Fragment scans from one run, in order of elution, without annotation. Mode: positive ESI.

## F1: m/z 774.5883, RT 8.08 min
• (176.0459 36)
• (184.9613 25)
• (236.1350 68)
• (339.1779 27)
• (365.0978 100)
• (496.3642 34)
• (498.3783 122)
• (499.3766 41)
• (512.3572 77)
• (671.5308 126)
• (672.5233 45)
• (685.5052 89)
• (686.5370 53)
• (687.5194 739)
• (688.5179 248)
• (689.5238 66)
• (715.5156 58)
• (716.5059 25)
• (739.4244 88)
• (758.5970 97)
• (759.5984 42)
• (760.6080 81)
• (761.6126 43)
• (771.5259 26)
• (771.6075 42)
• (771.6545 40)
• (772.6066 77)
• (774.5892 999)

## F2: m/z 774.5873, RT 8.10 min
• (176.0471 42)
• (184.0540 53)
• (236.1369 80)
• (365.1011 58)
• (431.2763 34)
• (496.3663 44)
• (498.3761 162)
• (499.3760 58)
• (512.3523 132)
• (671.5206 145)
• (672.5222 43)
• (673.5199 40)
• (685.5353 172)
• (686.5382 46)
• (687.5190 771)
• (688.5209 286)
• (689.5240 141)
• (715.5255 124)
• (716.5291 55)
• (739.4253 48)
• (740.4272 37)
• (758.5940 120)
• (759.5978 62)
• (760.6157 121)
• (771.5874 43)
• (771.6844 40)
• (772.6078 131)
• (774.5925 999)

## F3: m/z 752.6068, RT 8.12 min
• (184.0538 36)
• (236.1349 82)
• (365.0941 21)
• (381.1995 19)
• (427.4776 15)
• (456.3601 29)
• (474.3753 247)
• (475.3794 81)
• (476.3771 15)
• (478.3481 24)
• (479.3459 14)
• (488.3939 57)
• (496.3593 97)
• (497.3698 26)
• (499.3830 18)
• (613.4866 15)
• (669.5079 15)
• (671.5225 138)
• (684.5485 23)
• (732.5976 19)
• (734.5939 999)
• (735.5976 403)
• (735.6877 16)
• (736.5987 123)
• (737.6027 39)
• (749.5055 15)
• (750.6224 193)
• (752.6154 42)

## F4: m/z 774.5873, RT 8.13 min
• (236.1342 76)
• (365.0963 96)
• (393.2990 32)
• (496.3547 36)
• (498.3759 75)
• (499.3753 35)
• (512.3550 102)
• (513.3571 31)
• (514.3640 39)
• (671.5222 126)
• (672.5286 46)
• (685.5391 79)
• (686.5412 84)
• (687.5165 740)
• (688.5189 360)
• (689.5223 113)
• (715.5090 64)
• (716.5156 68)
• (739.4235 41)
• (753.5980 34)
• (758.6021 60)
• (759.5991 71)
• (760.6034 83)
• (761.6010 51)
• (771.4937 43)
• (771.5853 53)
• (772.5963 103)
• (774.5880 999)

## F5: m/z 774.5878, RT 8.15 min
• (184.0529 55)
• (236.1348 61)
• (365.0979 96)
• (366.1062 41)
• (496.3662 50)
• (498.3749 166)
• (499.3719 45)
• (500.3902 40)
• (512.3519 59)
• (639.4963 155)
• (640.4995 37)
• (671.5209 186)
• (672.5266 75)
• (685.5072 92)
• (686.4990 60)
• (686.5336 65)
• (687.5178 900)
• (688.5238 430)
• (689.5287 62)
• (715.5101 130)
• (716.5083 62)
• (739.4283 75)
• (758.5870 83)
• (759.5817 47)
• (760.6149 93)
• (771.5745 38)
• (772.6007 84)
• (774.5861 999)

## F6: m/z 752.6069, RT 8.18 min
• (132.9631 33)
• (134.9785 44)
• (162.0918 14)
• (184.0533 20)
• (236.1341 78)
• (456.3593 25)
• (474.3753 294)
• (475.3764 62)
• (476.3782 21)
• (478.3417 36)
• (488.3875 38)
• (496.3602 81)
• (497.3636 40)
• (498.3777 33)
• (613.4750 52)
• (614.4803 23)
• (639.4996 80)
• (640.4955 33)
• (671.5248 119)
• (684.5534 15)
• (734.5967 999)
• (735.5988 491)
• (736.5983 195)
• (737.5941 21)
• (749.4972 34)
• (749.5952 19)
• (750.6226 189)
• (752.6140 61)

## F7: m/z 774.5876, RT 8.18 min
• (184.0527 34)
• (236.1360 97)
• (365.0990 69)
• (431.2660 39)
• (433.2830 34)
• (498.3777 212)
• (499.3812 74)
• (512.3535 69)
• (639.4968 586)
• (640.4939 190)
• (641.4988 42)
• (671.5189 179)
• (672.5274 37)
• (685.4974 118)
• (686.5325 35)
• (687.5185 774)
• (688.5275 393)
• (689.5282 96)
• (715.5219 94)
• (716.5190 60)
• (753.5919 35)
• (758.5917 74)
• (759.6016 49)
• (760.6192 96)
• (761.6124 39)
• (771.5804 42)
• (772.5823 62)
• (774.5904 999)

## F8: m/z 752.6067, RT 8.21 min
• (132.0782 27)
• (132.9639 49)
• (133.9939 17)
• (134.9794 31)
• (184.0524 25)
• (193.0653 15)
• (236.1364 92)
• (456.3621 36)
• (474.3767 232)
• (475.3821 63)
• (478.3508 21)
• (479.3621 17)
• (488.3948 76)
• (496.3612 67)
• (497.3576 42)
• (498.3751 37)
• (613.4821 30)
• (639.4986 105)
• (640.4900 34)
• (671.5234 71)
• (734.5962 999)
• (735.5027 15)
• (735.5982 456)
• (736.6017 120)
• (737.6044 21)
• (749.5729 22)
• (750.6262 196)
• (752.6071 31)

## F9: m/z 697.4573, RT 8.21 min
• (80.9178 407)
• (82.9151 91)
• (95.0598 47)
• (120.9407 105)
• (123.0920 48)
• (175.1263 33)
• (194.0815 34)
• (239.2188 34)
• (279.1215 36)
• (311.1357 39)
• (364.2788 40)
• (432.3318 53)
• (456.3192 38)
• (575.5037 392)
• (576.4999 78)
• (597.4877 326)
• (598.4860 210)
• (599.4978 98)
• (639.4960 999)
• (640.5016 439)
• (641.4998 160)
• (653.5801 45)
• (694.4460 51)
• (694.5400 47)
• (694.5766 38)
• (695.3890 41)
• (695.4616 210)
• (695.5968 39)

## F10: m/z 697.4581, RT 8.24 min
• (80.9186 241)
• (82.9163 108)
• (120.9421 71)
• (148.0759 27)
• (158.0574 40)
• (194.0849 65)
• (221.1044 32)
• (236.1411 31)
• (239.2261 57)
• (269.1246 33)
• (293.1579 42)
• (383.3117 27)
• (433.3328 27)
• (439.2123 29)
• (575.5045 159)
• (576.5060 90)
• (577.5167 45)
• (597.4842 222)
• (598.4874 86)
• (599.4898 59)
• (600.5140 51)
• (639.4353 35)
• (639.4968 999)
• (640.4996 393)
• (641.4950 75)
• (694.5709 44)
• (695.4658 100)
• (695.5411 34)

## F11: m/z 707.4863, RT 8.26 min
• (90.9476 41)
• (158.0596 21)
• (325.2025 21)
• (337.2610 10)
• (340.2750 10)
• (359.2454 14)
• (365.0968 41)
• (446.3390 19)
• (470.3459 16)
• (551.3255 19)
• (607.3923 28)
• (639.3926 10)
• (639.4963 999)
• (640.4977 542)
• (641.5049 108)
• (642.5079 19)
• (663.4569 20)
• (674.6108 23)
• (675.6032 10)
• (692.5384 14)
• (705.5862 10)

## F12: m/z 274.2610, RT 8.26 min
• (70.0337 31)
• (88.0454 142)
• (100.0467 21)
• (102.0638 44)
• (106.0605 56)
• (203.0691 22)
• (230.1221 51)
• (233.1188 19)
• (254.2343 73)
• (256.2487 179)
• (257.2531 31)
• (272.2469 20)
• (274.2609 999)

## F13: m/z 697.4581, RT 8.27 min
• (80.9179 320)
• (82.9147 125)
• (99.0895 34)
• (105.0447 45)
• (194.0868 33)
• (206.0356 29)
• (340.2749 46)
• (341.2752 31)
• (364.2748 63)
• (432.3231 70)
• (439.2272 38)
• (456.3268 34)
• (575.4984 145)
• (576.5084 50)
• (597.4822 189)
• (598.4946 68)
• (599.4951 31)
• (639.4966 999)
• (640.4967 366)
• (641.5129 81)
• (694.4307 29)
• (694.4909 35)
• (694.5493 53)
• (695.4584 105)
• (695.5521 39)
• (697.4501 49)

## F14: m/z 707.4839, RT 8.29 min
• (90.0270 10)
• (90.9493 13)
• (194.0846 10)
• (303.2151 12)
• (337.2622 17)
• (359.2498 19)
• (365.0984 55)
• (446.3434 16)
• (470.3438 15)
• (495.2666 32)
• (551.3229 38)
• (552.3264 22)
• (607.3893 34)
• (608.3919 20)
• (639.4960 999)
• (640.4993 482)
• (641.5007 122)
• (642.5096 15)
• (663.4525 20)
• (664.4695 14)
• (674.6235 18)
• (692.5464 15)
• (693.5589 14)
• (705.4434 21)
• (705.5928 15)

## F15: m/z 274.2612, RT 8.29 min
• (88.0457 82)
• (100.0470 25)
• (102.0644 75)
• (105.0419 24)
• (106.0586 77)
• (117.0454 32)
• (176.0864 22)
• (191.0664 33)
• (205.0819 20)
• (213.2278 20)
• (228.2133 22)
• (230.1257 27)
• (230.2336 36)
• (254.2366 57)
• (256.2496 214)
• (257.2538 32)
• (272.1299 22)
• (274.2620 999)

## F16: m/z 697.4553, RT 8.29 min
• (80.9175 171)
• (82.9158 107)
• (104.0768 26)
• (105.0424 47)
• (120.9418 55)
• (148.0742 45)
• (158.0630 32)
• (239.2183 41)
• (303.2189 27)
• (337.2612 56)
• (381.1880 32)
• (406.2038 31)
• (432.3231 66)
• (437.1843 29)
• (501.3829 30)
• (575.5004 177)
• (576.4980 81)
• (597.4863 216)
• (598.4827 78)
• (600.4974 30)
• (639.4958 999)
• (640.4952 420)
• (641.5069 161)
• (694.3381 33)
• (694.5403 34)
• (695.4019 31)
• (695.4554 61)
• (695.5612 28)

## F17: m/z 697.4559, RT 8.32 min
• (80.9183 251)
• (82.9140 90)
• (120.9435 28)
• (137.0353 47)
• (148.0717 28)
• (158.0606 29)
• (181.0629 24)
• (194.0837 37)
• (237.0957 28)
• (251.1107 33)
• (255.1119 24)
• (340.2710 25)
• (359.2442 47)
• (364.2715 54)
• (432.3256 44)
• (575.5027 96)
• (576.5077 71)
• (597.4810 78)
• (598.4830 66)
• (599.4946 50)
• (631.4767 25)
• (639.4961 999)
• (640.4974 474)
• (641.5009 87)
• (695.3159 27)
• (695.4044 25)
• (695.4623 127)
• (695.6407 44)

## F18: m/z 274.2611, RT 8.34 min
• (88.0470 82)
• (91.0242 39)
• (93.0423 30)
• (100.0473 34)
• (106.0603 139)
• (117.0429 33)
• (212.2183 35)
• (230.1214 40)
• (230.2402 28)
• (254.2324 104)
• (256.2522 251)
• (257.2498 34)
• (272.1885 28)
• (274.2605 999)

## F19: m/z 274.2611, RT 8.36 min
• (88.0462 130)
• (91.0260 36)
• (100.0485 57)
• (102.0640 98)
• (106.0594 113)
• (117.0413 35)
• (141.0465 32)
• (205.0863 41)
• (212.2183 30)
• (218.0980 30)
• (230.1257 32)
• (230.1817 28)
• (254.2340 81)
• (256.2479 252)
• (257.2523 52)
• (274.2593 999)

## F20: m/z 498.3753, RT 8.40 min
• (82.0429 19)
• (121.0384 19)
• (133.0785 18)
• (144.0773 43)
• (158.9429 42)
• (162.0271 26)
• (162.0891 20)
• (176.0462 19)
• (179.0452 17)
• (184.9579 22)
• (200.1100 30)
• (203.0283 21)
• (209.0626 22)
• (221.0997 23)
• (236.1340 999)
• (237.0923 40)
• (237.1355 106)
• (238.1402 34)
• (251.1153 33)
• (351.1768 22)
• (365.0955 220)
• (387.0855 20)
• (408.4160 23)
• (436.3718 19)
• (480.3631 192)
• (481.3647 56)
• (495.2646 22)
• (498.3757 696)

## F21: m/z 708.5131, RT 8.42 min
• (158.0598 21)
• (194.0825 23)
• (362.2531 17)
• (365.0967 151)
• (383.1340 18)
• (432.3257 35)
• (439.1982 136)
• (440.2092 38)
• (446.3499 18)
• (495.2632 741)
• (496.2659 298)
• (497.2659 44)
• (551.3263 986)
• (552.3286 404)
• (553.3311 68)
• (607.3907 999)
• (608.3948 425)
• (609.3953 80)
• (610.3894 15)
• (639.4993 30)
• (640.4973 21)
• (663.4553 712)
• (664.4584 419)
• (665.4641 102)
• (674.6173 24)
• (692.5467 19)
• (705.5338 17)
• (708.5223 24)

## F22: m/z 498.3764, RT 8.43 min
• (87.0167 18)
• (122.0712 20)
• (144.0786 59)
• (158.9426 15)
• (162.0891 21)
• (175.0148 23)
• (176.0453 20)
• (181.0670 26)
• (184.9623 21)
• (200.9554 17)
• (218.1205 15)
• (236.1344 999)
• (237.0908 20)
• (237.1364 125)
• (263.1550 17)
• (279.1073 32)
• (337.2698 28)
• (365.0979 154)
• (408.4120 35)
• (436.3779 24)
• (480.3621 134)
• (481.3711 73)
• (482.3890 27)
• (498.3772 662)

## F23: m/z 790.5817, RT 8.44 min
• (84.0496 114)
• (124.0618 999)
• (125.0632 221)
• (127.0970 472)
• (130.0738 234)
• (132.0777 245)
• (478.3599 102)
• (495.2683 128)
• (498.3727 186)
• (499.3763 100)
• (551.3288 191)
• (574.4179 151)
• (607.3892 375)
• (608.3984 140)
• (615.4221 234)
• (661.4885 243)
• (662.4611 225)
• (663.4635 301)
• (664.4604 121)
• (685.5069 160)
• (687.5281 97)
• (702.4916 396)
• (703.5112 503)
• (704.5147 223)
• (736.6150 208)
• (737.6136 170)
• (787.6243 118)
• (790.5854 414)

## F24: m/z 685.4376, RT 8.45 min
• (497.2672 5)
• (685.4377 999)

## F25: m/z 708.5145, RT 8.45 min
• (194.0814 12)
• (365.0986 97)
• (366.0975 21)
• (432.3302 11)
• (439.1999 117)
• (440.2078 16)
• (446.3421 14)
• (495.2640 694)
• (496.2662 257)
• (497.2740 32)
• (551.3259 999)
• (552.3309 398)
• (553.3354 77)
• (607.3904 945)
• (608.3947 450)
• (609.3948 93)
• (610.4038 12)
• (639.4922 23)
• (640.4984 15)
• (663.4537 702)
• (664.4589 386)
• (665.4588 87)
• (666.4638 20)
• (674.6089 12)
• (708.5125 10)

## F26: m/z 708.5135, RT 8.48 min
• (194.0883 13)
• (362.2620 12)
• (365.0977 72)
• (366.1031 11)
• (383.1307 16)
• (432.3320 13)
• (439.1982 149)
• (440.2040 42)
• (441.2083 11)
• (495.2623 766)
• (496.2665 266)
• (497.2693 51)
• (551.3265 999)
• (552.3307 379)
• (553.3367 71)
• (554.3412 11)
• (607.3912 986)
• (608.3946 497)
• (609.3973 109)
• (610.3952 11)
• (639.4897 11)
• (663.4542 759)
• (664.4575 445)
• (665.4615 103)
• (666.4667 19)
• (674.6083 12)
• (692.5495 18)
• (708.5148 26)

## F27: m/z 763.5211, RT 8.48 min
• (86.0301 16)
• (97.0470 20)
• (101.0438 999)
• (102.0454 39)
• (102.1002 30)
• (103.0595 24)
• (104.0798 118)
• (236.1332 52)
• (365.0941 45)
• (456.3687 16)
• (474.3767 75)
• (495.2618 16)
• (498.3756 180)
• (499.3774 67)
• (500.3879 46)
• (502.4126 27)
• (551.3237 16)
• (607.3832 28)
• (639.5085 24)
• (640.4752 18)
• (672.5268 24)
• (673.5281 57)
• (674.5380 19)
• (686.5605 16)
• (734.5945 71)
• (750.5883 119)
• (760.6114 308)
• (761.6130 169)

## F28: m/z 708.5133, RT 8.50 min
• (365.0968 42)
• (383.1351 14)
• (439.1973 133)
• (440.2026 37)
• (495.2629 746)
• (496.2656 273)
• (497.2713 46)
• (551.3265 999)
• (552.3311 406)
• (553.3339 94)
• (607.3906 942)
• (608.3939 444)
• (609.3964 89)
• (610.4018 14)
• (663.4537 757)
• (664.4582 418)
• (665.4600 80)
• (666.4603 18)
• (708.5121 19)

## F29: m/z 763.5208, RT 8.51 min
• (97.0486 21)
• (99.0653 14)
• (100.0849 11)
• (101.0436 999)
• (102.0463 47)
• (102.1000 32)
• (103.0596 25)
• (104.0799 100)
• (236.1349 51)
• (365.0940 15)
• (456.3642 15)
• (474.3736 30)
• (480.3633 15)
• (495.2604 15)
• (498.3770 92)
• (499.3796 32)
• (500.3837 15)
• (502.4027 13)
• (512.3558 14)
• (551.3311 13)
• (607.3898 22)
• (663.4540 12)
• (672.5246 19)
• (673.5297 34)
• (734.5947 43)
• (750.5876 51)
• (760.6076 193)
• (761.6135 107)

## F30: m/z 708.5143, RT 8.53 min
• (365.0978 46)
• (383.1353 23)
• (439.1985 145)
• (440.2037 40)
• (441.2054 12)
• (495.2632 901)
• (496.2667 297)
• (497.2716 51)
• (551.3272 999)
• (552.3302 391)
• (553.3345 77)
• (554.3398 10)
• (607.3900 920)
• (608.3932 399)
• (609.3964 77)
• (610.4019 14)
• (663.4542 678)
• (664.4588 392)
• (665.4592 70)
• (708.5146 26)

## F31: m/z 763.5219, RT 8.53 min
• (86.0300 17)
• (97.0472 19)
• (99.0647 15)
• (101.0437 999)
• (102.0454 51)
• (102.1001 34)
• (103.0587 33)
• (104.0801 87)
• (106.0418 15)
• (144.0786 20)
• (236.1347 54)
• (365.0957 21)
• (474.3727 41)
• (480.3621 28)
• (495.2672 17)
• (498.3779 131)
• (499.3775 52)
• (500.3896 16)
• (502.4032 23)
• (551.3251 25)
• (607.3926 22)
• (663.4562 15)
• (672.5308 16)
• (673.5320 39)
• (734.5887 25)
• (750.5888 60)
• (760.6082 226)
• (761.6139 132)

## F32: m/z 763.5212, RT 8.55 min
• (86.0300 34)
• (101.0434 752)
• (102.0475 51)
• (104.0792 70)
• (144.0783 73)
• (184.0535 44)
• (236.1346 192)
• (237.1382 33)
• (365.0977 80)
• (456.3690 33)
• (474.3749 128)
• (480.3696 88)
• (481.3687 44)
• (498.3747 423)
• (499.3799 131)
• (500.3872 117)
• (502.4121 66)
• (512.3556 35)
• (575.5035 36)
• (640.4824 32)
• (672.5253 110)
• (673.5297 139)
• (674.5388 41)
• (734.5981 135)
• (750.5932 178)
• (759.5981 41)
• (760.6113 999)
• (761.6164 545)

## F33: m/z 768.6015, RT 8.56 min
• (101.0434 203)
• (104.0787 82)
• (236.1310 295)
• (365.1012 137)
• (456.3670 249)
• (474.3755 870)
• (475.3798 240)
• (494.3433 107)
• (496.3771 76)
• (512.3575 245)
• (528.3821 57)
• (640.4749 204)
• (641.4851 70)
• (680.5133 76)
• (681.5154 109)
• (685.5035 278)
• (686.5147 86)
• (687.5178 351)
• (732.5859 129)
• (734.5952 790)
• (735.5958 380)
• (736.6055 112)
• (750.5912 999)
• (751.5947 650)
• (752.5964 166)
• (765.6412 119)
• (766.5804 114)
• (768.5967 445)

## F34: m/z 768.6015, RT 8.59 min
• (175.0139 80)
• (236.1347 320)
• (237.1356 62)
• (365.0991 101)
• (456.3676 158)
• (474.3756 795)
• (475.3800 227)
• (476.3776 69)
• (494.3426 147)
• (512.3578 161)
• (639.4989 65)
• (640.4852 221)
• (671.5172 64)
• (680.5028 88)
• (685.5033 459)
• (686.5090 99)
• (687.5188 337)
• (732.5765 66)
• (734.5970 432)
• (735.5990 246)
• (736.6084 73)
• (750.5930 999)
• (751.5916 465)
• (752.6019 143)
• (765.6504 247)
• (766.5873 101)
• (766.6409 111)
• (768.5982 349)

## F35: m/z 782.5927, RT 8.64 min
• (105.0425 59)
• (122.0723 61)
• (124.0621 40)
• (184.0533 110)
• (343.2460 26)
• (415.2772 72)
• (416.2758 32)
• (417.2985 27)
• (607.3940 26)
• (615.4957 55)
• (616.5043 30)
• (693.5048 58)
• (694.5031 28)
• (695.5225 999)
• (696.5277 557)
• (697.5304 139)
• (698.5429 64)
• (708.5555 178)
• (709.5601 60)
• (710.5637 28)
• (723.5206 36)
• (739.4352 28)
• (760.6104 44)
• (761.6119 112)
• (762.6230 63)
• (779.6187 44)
• (780.5803 28)
• (782.5915 691)

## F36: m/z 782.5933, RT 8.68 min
• (124.0612 21)
• (184.0542 73)
• (343.2508 20)
• (415.2725 54)
• (416.2810 20)
• (496.3632 23)
• (502.3500 21)
• (607.3857 27)
• (615.4956 73)
• (616.4926 21)
• (663.4541 31)
• (693.5053 28)
• (695.5231 999)
• (696.5259 541)
• (697.5309 110)
• (698.5380 19)
• (699.5427 20)
• (708.5578 160)
• (709.5575 83)
• (723.5222 34)
• (760.6068 26)
• (761.6120 84)
• (762.6212 49)
• (763.6262 21)
• (778.6222 20)
• (779.6260 39)
• (780.5688 29)
• (782.5928 598)

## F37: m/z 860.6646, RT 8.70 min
• (859.5548 5)
• (860.6636 999)

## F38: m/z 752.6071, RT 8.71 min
• (144.0787 20)
• (162.0919 12)
• (236.1347 92)
• (456.3636 59)
• (457.3693 24)
• (474.3746 327)
• (475.3801 77)
• (476.3839 28)
• (478.3499 27)
• (490.3745 13)
• (496.3617 110)
• (497.3637 21)
• (498.3767 18)
• (512.3533 18)
• (514.3751 14)
• (615.4991 75)
• (616.4984 33)
• (667.4890 33)
• (668.4934 17)
• (669.5033 66)
• (670.5081 15)
• (671.5258 22)
• (734.5967 999)
• (735.5994 541)
• (736.6031 147)
• (737.6051 21)
• (750.5932 276)
• (752.6066 184)

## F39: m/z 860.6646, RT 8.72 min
• (860.4837 7)
• (860.6650 999)

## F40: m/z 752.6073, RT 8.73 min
• (144.0796 23)
• (236.1352 100)
• (456.3651 59)
• (457.3683 14)
• (474.3759 294)
• (475.3788 81)
• (476.3845 16)
• (478.3538 21)
• (490.3730 13)
• (496.3600 107)
• (497.3665 37)
• (498.3698 15)
• (512.3532 18)
• (514.3675 19)
• (615.4983 48)
• (616.5004 15)
• (667.4932 31)
• (668.5042 21)
• (669.5062 63)
• (670.5151 18)
• (671.5251 28)
• (734.5967 999)
• (735.5999 466)
• (736.6029 128)
• (737.6077 35)
• (749.6089 12)
• (750.5930 209)
• (752.6047 191)

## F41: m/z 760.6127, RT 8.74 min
• (144.0788 24)
• (162.0912 12)
• (200.1122 6)
• (236.1345 122)
• (237.1369 16)
• (436.3703 6)
• (480.3656 97)
• (481.3682 31)
• (482.3743 7)
• (496.3601 8)
• (498.3762 541)
• (499.3794 157)
• (500.3839 33)
• (670.5108 11)
• (671.5237 44)
• (672.5258 22)
• (673.5306 6)
• (684.5587 8)
• (757.5848 9)
• (758.5947 52)
• (760.6126 999)

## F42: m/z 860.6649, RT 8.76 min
• (323.1408 6)
• (641.5150 5)
• (760.6158 6)
• (860.6653 999)

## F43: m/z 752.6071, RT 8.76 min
• (236.1331 97)
• (237.1360 17)
• (415.2795 14)
• (456.3656 63)
• (457.3634 21)
• (474.3752 319)
• (475.3791 103)
• (476.3822 21)
• (478.3432 34)
• (490.3709 19)
• (496.3604 111)
• (497.3677 28)
• (498.3778 13)
• (512.3508 17)
• (615.4958 39)
• (616.5027 15)
• (667.4963 43)
• (668.4965 25)
• (669.5100 95)
• (670.5155 40)
• (671.5204 37)
• (682.5361 18)
• (734.5968 999)
• (735.6008 569)
• (736.6042 157)
• (737.6099 30)
• (750.5916 232)
• (752.6042 174)

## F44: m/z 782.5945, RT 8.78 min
• (105.0440 13)
• (184.0536 28)
• (343.2501 15)
• (393.2902 23)
• (415.2756 83)
• (417.2913 19)
• (444.3377 15)
• (502.3453 16)
• (679.5335 19)
• (693.5015 16)
• (695.5228 999)
• (696.5276 498)
• (697.5341 143)
• (698.5345 20)
• (699.5540 12)
• (708.5562 148)
• (709.5613 69)
• (710.5620 19)
• (723.5187 23)
• (723.5833 19)
• (724.5785 12)
• (760.6118 14)
• (761.6177 50)
• (762.6204 43)
• (763.6328 12)
• (779.6251 22)
• (780.5815 16)
• (782.5947 713)

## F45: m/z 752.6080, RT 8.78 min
• (144.0790 18)
• (162.0893 16)
• (236.1339 96)
• (456.3650 36)
• (457.3698 16)
• (474.3756 329)
• (475.3795 91)
• (478.3510 24)
• (490.3725 19)
• (496.3577 116)
• (497.3624 37)
• (498.3786 18)
• (512.3539 16)
• (599.5103 15)
• (615.4960 53)
• (616.4956 18)
• (667.4899 55)
• (668.5005 27)
• (669.5048 133)
• (670.5141 59)
• (671.5245 47)
• (682.5400 24)
• (734.5967 999)
• (735.6002 538)
• (736.6054 141)
• (737.6072 26)
• (750.5919 210)
• (752.6052 183)

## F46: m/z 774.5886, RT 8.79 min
• (178.9748 42)
• (236.1355 34)
• (319.2177 26)
• (365.0986 30)
• (429.2569 19)
• (431.2701 27)
• (496.3580 26)
• (498.3773 84)
• (500.3884 33)
• (514.3759 24)
• (515.3745 20)
• (641.5128 33)
• (671.5234 182)
• (672.5286 53)
• (685.5040 352)
• (686.5033 139)
• (687.5193 999)
• (688.5239 438)
• (689.5290 124)
• (690.5364 20)
• (715.5119 101)
• (716.5176 53)
• (758.6046 48)
• (760.6102 102)
• (761.6260 41)
• (771.6565 21)
• (772.5735 127)
• (774.5889 568)

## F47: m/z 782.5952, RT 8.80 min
• (113.0336 20)
• (124.0625 11)
• (142.1004 11)
• (184.0562 16)
• (343.2533 16)
• (393.2965 22)
• (415.2751 76)
• (416.2807 23)
• (417.2931 28)
• (444.3433 14)
• (502.3490 18)
• (679.5292 22)
• (693.5095 16)
• (695.5252 999)
• (696.5281 427)
• (697.5320 125)
• (698.5410 23)
• (708.5549 141)
• (709.5588 66)
• (710.5608 21)
• (723.5239 22)
• (723.5829 11)
• (724.5278 11)
• (760.6096 17)
• (761.6180 45)
• (762.6231 25)
• (779.6230 18)
• (782.5959 617)

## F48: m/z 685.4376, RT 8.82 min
• (96.8935 17)
• (101.0406 30)
• (123.0149 17)
• (137.0340 42)
• (237.0991 15)
• (277.2025 15)
• (279.1395 15)
• (282.2680 23)
• (303.2216 18)
• (313.2591 23)
• (329.2838 16)
• (341.1968 24)
• (553.3347 16)
• (573.4733 24)
• (585.4881 19)
• (615.4978 922)
• (616.5031 430)
• (617.5009 54)
• (666.6453 18)
• (667.2731 14)
• (683.2842 16)
• (683.3673 16)
• (683.4338 18)
• (683.5584 29)
• (683.6306 32)
• (685.4362 999)

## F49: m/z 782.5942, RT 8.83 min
• (113.0342 16)
• (184.0534 15)
• (343.2571 19)
• (393.2910 32)
• (415.2756 73)
• (416.2798 20)
• (417.2914 27)
• (502.3470 22)
• (615.4940 23)
• (679.5270 20)
• (680.5378 15)
• (695.5249 999)
• (696.5287 501)
• (697.5322 123)
• (698.5319 27)
• (708.5560 152)
• (709.5596 65)
• (710.5671 27)
• (723.5200 25)
• (724.5202 17)
• (760.6099 19)
• (761.6149 59)
• (762.6245 31)
• (763.6272 18)
• (779.6201 25)
• (780.5779 21)
• (780.6195 14)
• (782.5943 659)

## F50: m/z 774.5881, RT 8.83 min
• (178.9720 91)
• (236.1346 39)
• (317.2005 20)
• (365.0939 19)
• (431.2717 29)
• (496.3620 44)
• (498.3751 87)
• (499.3817 29)
• (514.3715 45)
• (641.5109 33)
• (671.5273 140)
• (672.5259 74)
• (685.5026 314)
• (686.5074 215)
• (687.5204 999)
• (688.5200 489)
• (689.5268 125)
• (690.5227 31)
• (698.5363 33)
• (715.5154 125)
• (716.5162 54)
• (758.5987 76)
• (760.6109 123)
• (761.6136 40)
• (771.6245 29)
• (772.5726 143)
• (772.6327 36)
• (774.5888 678)

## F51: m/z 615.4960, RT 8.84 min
• (105.0429 28)
• (123.0148 52)
• (235.1138 28)
• (255.1113 26)
• (299.2948 28)
• (313.2681 47)
• (325.1519 26)
• (337.2636 60)
• (359.2445 26)
• (613.3572 39)
• (613.5502 43)
• (615.4968 999)

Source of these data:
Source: Cortinarius collinitus
Acquired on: impact HD
Setting: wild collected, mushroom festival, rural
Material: mushroom fruiting body tissue
Extract: methanol
Project: Mount Pisgah Mushrooms 2019 Samples
Keywords: Mushrooms, Mount Pisgah
